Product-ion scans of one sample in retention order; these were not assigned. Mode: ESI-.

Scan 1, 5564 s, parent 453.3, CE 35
200.9 / 4
341.2 / 3
359.6 / 4
390.0 / 3
407.3 / 100
409.5 / 6
420.2 / 3
434.7 / 13
435.5 / 16

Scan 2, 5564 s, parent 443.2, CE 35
257.3 / 15
355.4 / 17
373.0 / 13
387.4 / 100
389.1 / 38
400.5 / 16
401.6 / 16
407.3 / 17
424.3 / 40
425.4 / 60

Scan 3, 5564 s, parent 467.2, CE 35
194.9 / 4
449.3 / 100
450.3 / 39
451.3 / 3
452.4 / 3

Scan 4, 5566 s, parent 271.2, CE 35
171.1 / 4
177.0 / 5
197.0 / 5
209.2 / 7
225.2 / 74
227.2 / 12
235.1 / 14
253.3 / 100
255.1 / 7

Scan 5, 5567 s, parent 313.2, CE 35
130.1 / 15
185.0 / 29
241.1 / 8
251.4 / 73
255.2 / 9
267.2 / 24
269.2 / 35
294.5 / 7
295.3 / 100
297.2 / 7

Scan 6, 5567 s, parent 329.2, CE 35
235.1 / 3
249.3 / 21
267.3 / 22
283.3 / 5
285.3 / 8
293.2 / 12
311.3 / 100
313.3 / 9

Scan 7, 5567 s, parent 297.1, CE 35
183.1 / 74
183.9 / 12
185.1 / 12
196.9 / 11
225.2 / 9
233.1 / 12
251.3 / 8
253.2 / 100
262.0 / 9
279.2 / 54

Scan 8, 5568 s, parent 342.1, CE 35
179.1 / 16
180.0 / 21
184.7 / 14
199.1 / 18
255.0 / 12
297.4 / 21
323.3 / 100
324.2 / 38
325.2 / 36
326.3 / 17

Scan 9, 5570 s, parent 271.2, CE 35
225.2 / 33
227.2 / 12
235.3 / 14
251.3 / 3
253.2 / 100
255.0 / 4

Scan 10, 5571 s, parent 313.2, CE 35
130.1 / 10
185.1 / 20
251.2 / 50
253.0 / 12
267.2 / 28
269.2 / 26
270.2 / 6
295.3 / 100
297.1 / 10
313.4 / 8

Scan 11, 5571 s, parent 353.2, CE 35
183.0 / 5
241.3 / 5
259.4 / 5
279.3 / 5
291.4 / 5
309.3 / 7
335.3 / 100
337.3 / 20

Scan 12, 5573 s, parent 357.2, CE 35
201.2 / 4
215.2 / 4
257.2 / 4
263.2 / 4
273.2 / 4
285.3 / 5
299.1 / 4
323.3 / 5
339.2 / 100
341.3 / 26

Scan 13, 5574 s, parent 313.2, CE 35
129.9 / 11
185.1 / 18
249.3 / 8
251.3 / 83
253.2 / 24
259.2 / 11
267.3 / 22
269.3 / 23
295.2 / 100
297.1 / 8

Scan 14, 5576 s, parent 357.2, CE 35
201.1 / 4
215.0 / 6
257.3 / 4
294.7 / 3
297.2 / 7
312.9 / 5
315.3 / 4
321.1 / 5
339.2 / 100
341.4 / 19

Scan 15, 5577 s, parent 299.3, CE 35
185.1 / 10
237.2 / 13
241.2 / 12
253.3 / 68
255.4 / 47
263.1 / 15
280.5 / 15
281.3 / 100
282.1 / 12
283.3 / 21

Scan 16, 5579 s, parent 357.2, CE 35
215.1 / 4
243.1 / 4
257.2 / 5
271.4 / 5
283.1 / 4
285.3 / 5
299.3 / 6
323.4 / 4
339.2 / 100
341.3 / 19

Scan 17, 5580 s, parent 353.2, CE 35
259.3 / 18
275.2 / 7
285.6 / 3
291.1 / 3
307.3 / 4
309.3 / 10
317.1 / 5
335.3 / 100
337.0 / 23

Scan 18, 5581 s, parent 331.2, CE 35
211.3 / 4
251.3 / 61
257.1 / 6
268.1 / 6
269.6 / 8
271.3 / 7
287.1 / 11
295.2 / 5
313.2 / 100
331.0 / 3

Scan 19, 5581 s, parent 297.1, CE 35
183.0 / 69
183.9 / 10
185.1 / 23
197.2 / 9
225.2 / 9
237.0 / 8
252.7 / 17
253.4 / 100
279.2 / 70
297.1 / 11

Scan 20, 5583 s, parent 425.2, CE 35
327.2 / 24
339.5 / 29
363.4 / 22
365.2 / 37
381.2 / 43
383.2 / 22
389.4 / 16
405.0 / 14
407.3 / 100
409.8 / 27

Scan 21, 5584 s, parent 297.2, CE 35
183.0 / 70
184.1 / 17
185.1 / 46
197.0 / 9
225.3 / 6
252.6 / 8
253.3 / 100
262.0 / 12
279.2 / 69
297.5 / 15

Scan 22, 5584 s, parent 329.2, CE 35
235.2 / 6
249.3 / 21
257.3 / 7
267.4 / 11
271.2 / 10
285.1 / 5
293.3 / 17
310.8 / 9
311.4 / 100
313.4 / 8

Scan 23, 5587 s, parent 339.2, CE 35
183.0 / 67
184.1 / 10
197.1 / 5
269.2 / 6
271.3 / 9
275.2 / 4
295.5 / 6
311.1 / 5
321.3 / 100
323.4 / 16

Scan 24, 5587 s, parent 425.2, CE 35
259.2 / 15
287.2 / 11
353.3 / 14
363.3 / 21
365.0 / 54
371.3 / 20
381.3 / 18
383.1 / 10
407.3 / 100
410.3 / 10

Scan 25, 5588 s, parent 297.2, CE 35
183.0 / 55
184.1 / 13
185.1 / 34
197.0 / 6
225.2 / 8
226.1 / 6
253.3 / 100
261.9 / 13
279.2 / 51
297.4 / 6

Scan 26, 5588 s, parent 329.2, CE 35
235.3 / 7
249.2 / 18
255.3 / 4
267.3 / 10
269.0 / 5
283.0 / 8
285.4 / 6
293.3 / 13
296.9 / 6
311.3 / 100

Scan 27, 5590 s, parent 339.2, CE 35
183.1 / 57
184.1 / 10
197.0 / 15
271.2 / 14
275.4 / 7
295.1 / 8
311.4 / 9
321.2 / 100
323.3 / 21
339.3 / 7

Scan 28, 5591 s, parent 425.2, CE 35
191.0 / 6
325.1 / 8
353.4 / 21
362.8 / 10
365.5 / 10
367.2 / 6
378.3 / 6
379.4 / 9
381.3 / 16
407.3 / 100

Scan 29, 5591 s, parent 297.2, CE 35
183.0 / 71
184.0 / 12
185.1 / 38
197.0 / 7
225.3 / 13
237.2 / 7
253.3 / 100
262.0 / 12
279.3 / 51
297.3 / 7

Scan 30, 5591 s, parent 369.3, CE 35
245.2 / 4
297.4 / 100
309.5 / 6
311.4 / 8
323.1 / 31
325.3 / 12
333.2 / 4
351.3 / 23

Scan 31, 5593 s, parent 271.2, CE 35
225.3 / 33
227.2 / 16
235.2 / 13
251.2 / 9
253.3 / 100
255.2 / 4

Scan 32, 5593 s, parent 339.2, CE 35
183.0 / 79
184.0 / 7
196.9 / 5
245.4 / 5
271.3 / 15
295.3 / 13
311.1 / 8
321.2 / 100
323.3 / 41
339.2 / 11

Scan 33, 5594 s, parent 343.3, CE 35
299.2 / 4
311.5 / 6
325.3 / 100
326.9 / 6

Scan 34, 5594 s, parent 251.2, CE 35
101.0 / 4
160.9 / 9
195.2 / 4
204.8 / 4
207.2 / 17
209.3 / 100
210.3 / 4
221.0 / 3
223.1 / 12
233.2 / 23

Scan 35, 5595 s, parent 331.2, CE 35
209.4 / 7
251.4 / 97
268.6 / 18
269.4 / 14
275.0 / 13
277.3 / 6
287.2 / 19
295.2 / 8
303.3 / 7
313.2 / 100

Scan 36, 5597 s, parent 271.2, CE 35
225.3 / 33
227.1 / 9
235.3 / 12
251.2 / 3
253.2 / 100
255.1 / 4

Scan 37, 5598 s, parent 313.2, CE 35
184.9 / 28
197.1 / 5
249.3 / 6
251.2 / 53
253.3 / 15
255.1 / 5
267.2 / 14
269.2 / 42
277.3 / 7
295.2 / 100

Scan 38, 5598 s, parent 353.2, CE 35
183.0 / 3
259.4 / 9
268.7 / 3
311.2 / 3
335.2 / 100
336.2 / 3
337.3 / 16

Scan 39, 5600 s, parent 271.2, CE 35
197.2 / 3
199.2 / 3
209.2 / 4
225.3 / 48
227.1 / 21
235.3 / 17
243.0 / 3
251.3 / 4
253.3 / 100
255.2 / 5

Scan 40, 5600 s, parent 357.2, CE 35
201.1 / 4
229.0 / 5
257.2 / 4
285.0 / 4
297.2 / 4
313.2 / 7
315.4 / 5
323.5 / 7
339.3 / 100
341.4 / 15

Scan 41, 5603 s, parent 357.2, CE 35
187.1 / 4
215.2 / 4
257.1 / 6
285.3 / 5
297.3 / 4
299.1 / 4
315.3 / 5
323.3 / 8
339.4 / 100
341.4 / 16

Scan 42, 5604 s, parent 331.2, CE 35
235.2 / 9
251.3 / 100
259.0 / 4
268.1 / 9
269.3 / 16
287.2 / 17
295.2 / 11
297.4 / 4
303.3 / 7
313.3 / 66

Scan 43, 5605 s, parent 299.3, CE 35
237.2 / 16
253.2 / 22
254.6 / 9
255.3 / 47
262.0 / 14
263.1 / 15
267.2 / 7
281.2 / 100
282.2 / 9
283.2 / 16

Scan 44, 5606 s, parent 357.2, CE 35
185.2 / 3
271.2 / 4
273.1 / 3
285.3 / 5
297.4 / 7
299.2 / 4
311.1 / 5
313.2 / 6
339.2 / 100
341.3 / 25

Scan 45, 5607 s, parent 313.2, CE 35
183.9 / 5
184.9 / 20
241.0 / 7
249.3 / 6
251.3 / 73
253.3 / 13
267.3 / 18
269.2 / 17
295.2 / 100
297.1 / 13

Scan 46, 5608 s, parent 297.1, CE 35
183.1 / 95
184.0 / 25
185.2 / 18
198.1 / 21
251.3 / 10
252.5 / 28
253.3 / 100
261.8 / 15
279.3 / 84
297.2 / 23

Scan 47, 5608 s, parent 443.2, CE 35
337.2 / 11
353.5 / 32
359.3 / 17
361.3 / 16
371.5 / 24
387.4 / 100
389.3 / 29
409.2 / 16
424.5 / 16
425.3 / 32

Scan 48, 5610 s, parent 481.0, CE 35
233.1 / 15
269.6 / 19
331.1 / 34
391.0 / 19
435.0 / 16
435.7 / 16
436.3 / 16
449.4 / 30
462.3 / 100
463.2 / 66

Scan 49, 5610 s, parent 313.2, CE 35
185.0 / 15
198.9 / 8
249.4 / 7
251.2 / 80
253.3 / 24
267.3 / 14
269.2 / 36
277.1 / 10
295.3 / 100
297.2 / 10

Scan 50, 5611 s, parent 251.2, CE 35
179.1 / 4
183.0 / 5
197.3 / 4
207.3 / 13
209.3 / 100
214.9 / 15
223.1 / 7
233.0 / 22
237.3 / 6
251.2 / 5

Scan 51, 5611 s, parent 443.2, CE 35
277.3 / 19
351.2 / 12
353.2 / 14
355.4 / 9
387.5 / 100
388.6 / 18
389.4 / 13
397.1 / 9
424.3 / 24
425.3 / 56

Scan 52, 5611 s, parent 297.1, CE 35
183.0 / 73
184.1 / 9
197.0 / 8
198.0 / 7
225.4 / 13
238.1 / 7
239.2 / 6
253.2 / 100
261.9 / 7
279.3 / 78

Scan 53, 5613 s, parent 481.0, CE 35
169.0 / 20
208.0 / 16
231.0 / 18
280.9 / 24
331.1 / 30
435.4 / 37
437.5 / 16
449.4 / 52
462.5 / 44
463.4 / 100

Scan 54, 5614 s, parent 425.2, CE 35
271.4 / 17
345.4 / 12
357.1 / 16
363.5 / 18
381.3 / 42
387.0 / 10
389.4 / 12
406.7 / 27
407.4 / 100
408.3 / 11

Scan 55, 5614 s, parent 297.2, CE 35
183.0 / 99
184.1 / 7
185.1 / 7
197.0 / 6
233.1 / 7
251.3 / 7
253.3 / 100
279.3 / 72
281.1 / 7
297.3 / 7

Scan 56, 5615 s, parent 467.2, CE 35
383.2 / 5
423.2 / 4
449.3 / 100
450.4 / 28
451.4 / 4
452.3 / 4

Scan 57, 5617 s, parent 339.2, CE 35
183.0 / 73
184.1 / 11
197.0 / 10
271.3 / 16
275.4 / 11
277.4 / 4
295.2 / 11
311.1 / 4
321.4 / 100
323.2 / 21

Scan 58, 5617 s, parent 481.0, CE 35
215.7 / 15
230.9 / 24
281.2 / 81
331.0 / 45
383.2 / 19
413.5 / 16
437.5 / 36
445.3 / 23
462.0 / 29
463.4 / 100

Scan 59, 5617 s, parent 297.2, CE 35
181.3 / 6
183.0 / 74
184.0 / 19
185.1 / 9
225.2 / 9
233.3 / 10
251.3 / 6
253.3 / 100
261.9 / 9
279.2 / 84

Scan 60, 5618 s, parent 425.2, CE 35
207.4 / 16
351.2 / 14
353.3 / 12
361.5 / 15
363.7 / 15
365.4 / 35
371.2 / 13
383.4 / 15
405.0 / 14
407.3 / 100

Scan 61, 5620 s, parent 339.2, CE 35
182.9 / 62
183.9 / 8
197.1 / 10
198.1 / 5
271.2 / 11
275.4 / 4
293.1 / 11
295.3 / 8
321.4 / 100
323.4 / 18

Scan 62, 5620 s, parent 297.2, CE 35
182.9 / 63
184.1 / 17
185.0 / 8
197.2 / 14
225.2 / 8
239.2 / 6
253.2 / 100
262.0 / 11
279.3 / 47
297.1 / 11

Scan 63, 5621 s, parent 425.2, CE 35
327.4 / 19
331.4 / 18
353.1 / 20
363.2 / 17
377.6 / 17
379.3 / 39
381.4 / 31
383.0 / 17
388.6 / 22
407.3 / 100

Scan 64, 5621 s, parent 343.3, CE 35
181.1 / 4
227.3 / 3
281.5 / 3
283.3 / 3
285.0 / 4
311.5 / 7
325.3 / 100

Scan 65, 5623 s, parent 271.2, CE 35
157.2 / 5
209.3 / 19
211.3 / 7
213.0 / 7
225.3 / 83
227.1 / 25
229.5 / 6
235.3 / 32
253.3 / 100
255.4 / 11

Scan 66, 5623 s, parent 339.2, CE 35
183.0 / 57
184.0 / 5
196.9 / 4
225.0 / 4
271.4 / 9
275.2 / 6
281.0 / 5
295.3 / 7
321.3 / 100
323.4 / 10

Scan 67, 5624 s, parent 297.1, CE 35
183.0 / 57
184.0 / 12
185.1 / 9
197.0 / 13
198.0 / 7
225.3 / 6
233.3 / 8
253.3 / 100
261.9 / 14
279.2 / 42

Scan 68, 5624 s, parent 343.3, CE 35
281.2 / 4
285.2 / 5
297.2 / 4
299.3 / 7
307.5 / 3
311.3 / 13
325.3 / 100
326.2 / 4
327.4 / 11

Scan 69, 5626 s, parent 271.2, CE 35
209.3 / 8
211.2 / 6
215.1 / 7
225.3 / 48
227.0 / 27
229.1 / 7
233.0 / 7
235.2 / 12
253.3 / 100
255.2 / 9

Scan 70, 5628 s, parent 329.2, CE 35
235.2 / 3
249.2 / 32
251.3 / 4
267.1 / 17
283.1 / 4
285.2 / 4
293.2 / 9
301.8 / 5
311.3 / 100
313.2 / 8

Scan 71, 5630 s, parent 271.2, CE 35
122.8 / 4
177.1 / 4
185.2 / 5
191.6 / 6
211.2 / 10
225.3 / 52
227.2 / 16
235.4 / 9
253.2 / 100
255.2 / 8

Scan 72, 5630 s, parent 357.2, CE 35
201.1 / 5
215.1 / 6
263.3 / 4
285.4 / 6
297.2 / 5
299.3 / 5
313.3 / 6
321.3 / 6
339.3 / 100
341.4 / 21

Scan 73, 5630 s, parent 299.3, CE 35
225.4 / 10
227.0 / 9
237.4 / 9
253.2 / 39
254.5 / 13
255.4 / 22
256.3 / 14
263.2 / 12
281.2 / 100
283.2 / 22

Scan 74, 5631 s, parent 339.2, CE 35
183.0 / 83
184.1 / 14
197.1 / 9
245.3 / 6
271.5 / 8
295.2 / 9
303.2 / 5
311.4 / 7
321.3 / 100
323.3 / 14

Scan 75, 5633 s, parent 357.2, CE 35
171.0 / 4
241.3 / 4
245.2 / 4
257.3 / 5
285.4 / 12
299.3 / 4
313.1 / 4
323.4 / 7
339.3 / 100
341.3 / 15

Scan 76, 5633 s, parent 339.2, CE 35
169.9 / 8
183.0 / 68
183.9 / 13
197.1 / 7
271.3 / 13
275.2 / 8
295.2 / 14
321.2 / 100
323.3 / 29
339.4 / 7

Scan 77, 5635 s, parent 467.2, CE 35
449.3 / 100
450.3 / 41
451.3 / 5
452.2 / 3

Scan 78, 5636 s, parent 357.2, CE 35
259.2 / 4
263.2 / 4
285.4 / 7
295.4 / 7
299.2 / 5
313.3 / 7
323.3 / 6
338.4 / 8
339.3 / 100
341.3 / 21

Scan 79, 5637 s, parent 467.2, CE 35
409.5 / 3
423.0 / 8
449.3 / 100
450.4 / 30
451.6 / 6

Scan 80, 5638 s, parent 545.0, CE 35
473.5 / 3
481.1 / 100
526.5 / 9
527.4 / 8

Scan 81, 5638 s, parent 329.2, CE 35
235.1 / 5
249.4 / 22
267.3 / 14
269.1 / 4
271.2 / 10
285.2 / 17
293.3 / 16
301.7 / 6
311.3 / 100
313.4 / 10

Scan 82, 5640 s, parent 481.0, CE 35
168.9 / 18
219.1 / 15
281.1 / 100
331.1 / 52
434.7 / 9
435.5 / 5
439.4 / 4
449.3 / 7
462.3 / 21
463.3 / 8

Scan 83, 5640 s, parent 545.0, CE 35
481.1 / 100
499.0 / 4
501.6 / 4
508.5 / 4
526.3 / 7
527.3 / 7

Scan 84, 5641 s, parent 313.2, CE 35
184.9 / 16
251.4 / 98
253.1 / 16
255.3 / 11
267.3 / 25
269.4 / 40
293.0 / 13
294.6 / 35
295.2 / 100
297.2 / 12

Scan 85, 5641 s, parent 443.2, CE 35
335.5 / 32
337.2 / 36
353.4 / 41
355.3 / 34
387.5 / 100
388.5 / 46
389.3 / 27
399.4 / 26
407.4 / 21
425.0 / 22

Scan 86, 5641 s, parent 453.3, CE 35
200.9 / 4
391.5 / 6
407.3 / 100
408.6 / 3
435.1 / 18

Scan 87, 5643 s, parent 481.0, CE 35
169.0 / 44
219.0 / 41
230.9 / 9
281.0 / 100
331.0 / 45
437.6 / 15
449.4 / 9
462.4 / 32
463.4 / 20
481.4 / 8

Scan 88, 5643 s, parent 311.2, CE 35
169.2 / 9
170.0 / 7
183.0 / 100
184.1 / 11
197.1 / 6
247.3 / 7
249.2 / 20
267.2 / 9
293.3 / 48
311.3 / 11

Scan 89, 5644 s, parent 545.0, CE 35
481.1 / 100
508.5 / 3
526.5 / 4
527.4 / 4

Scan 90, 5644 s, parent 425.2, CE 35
173.0 / 12
331.0 / 12
341.2 / 11
365.8 / 21
367.1 / 11
381.4 / 12
383.2 / 31
397.2 / 10
407.3 / 100
408.4 / 12

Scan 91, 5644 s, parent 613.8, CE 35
341.3 / 51
471.6 / 44
483.5 / 47
542.3 / 100
569.1 / 64
570.4 / 43
576.9 / 79
577.5 / 35
578.4 / 44
595.3 / 99

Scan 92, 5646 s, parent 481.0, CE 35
168.9 / 30
219.0 / 28
231.0 / 8
281.0 / 100
331.0 / 47
434.3 / 12
435.0 / 7
449.3 / 6
462.5 / 16
463.3 / 30

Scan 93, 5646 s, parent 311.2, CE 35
169.1 / 14
182.9 / 100
184.0 / 22
197.0 / 5
198.0 / 7
225.2 / 8
249.3 / 27
267.3 / 9
293.3 / 54
311.2 / 32

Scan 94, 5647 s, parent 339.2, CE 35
183.0 / 62
183.9 / 11
271.2 / 11
277.4 / 5
292.8 / 6
295.2 / 15
311.3 / 5
321.3 / 100
323.3 / 19
339.1 / 7

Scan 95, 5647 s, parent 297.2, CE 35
183.0 / 91
183.8 / 13
197.0 / 12
198.0 / 10
210.9 / 11
225.2 / 12
253.3 / 100
261.8 / 11
279.3 / 75
297.3 / 9

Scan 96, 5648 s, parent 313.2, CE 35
185.0 / 22
213.2 / 11
249.3 / 15
251.3 / 100
253.4 / 21
267.3 / 29
268.6 / 11
269.3 / 26
295.2 / 89
296.3 / 10

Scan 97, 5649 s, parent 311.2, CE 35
169.1 / 12
170.0 / 4
182.9 / 100
184.0 / 20
197.0 / 9
239.3 / 6
249.3 / 22
267.2 / 13
293.2 / 57
311.2 / 17

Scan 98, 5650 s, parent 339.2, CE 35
170.0 / 5
183.0 / 74
184.1 / 9
197.0 / 8
271.3 / 12
295.2 / 8
311.4 / 5
321.3 / 100
323.3 / 14
339.1 / 6

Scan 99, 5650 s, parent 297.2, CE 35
183.0 / 56
183.9 / 15
197.0 / 13
198.1 / 8
225.2 / 6
253.3 / 100
261.8 / 18
269.2 / 7
279.3 / 56
280.1 / 5

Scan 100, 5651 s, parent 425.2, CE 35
271.2 / 13
311.0 / 11
327.5 / 13
341.4 / 15
351.4 / 11
363.8 / 25
367.1 / 13
381.3 / 29
405.1 / 23
407.1 / 100

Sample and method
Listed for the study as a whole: food metagenome, blank sample
Mass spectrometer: LTQ-FT (Thermo Fisher Scientific)
This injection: food: Lactic acid bacteria beverages; organism: food metagenome
Data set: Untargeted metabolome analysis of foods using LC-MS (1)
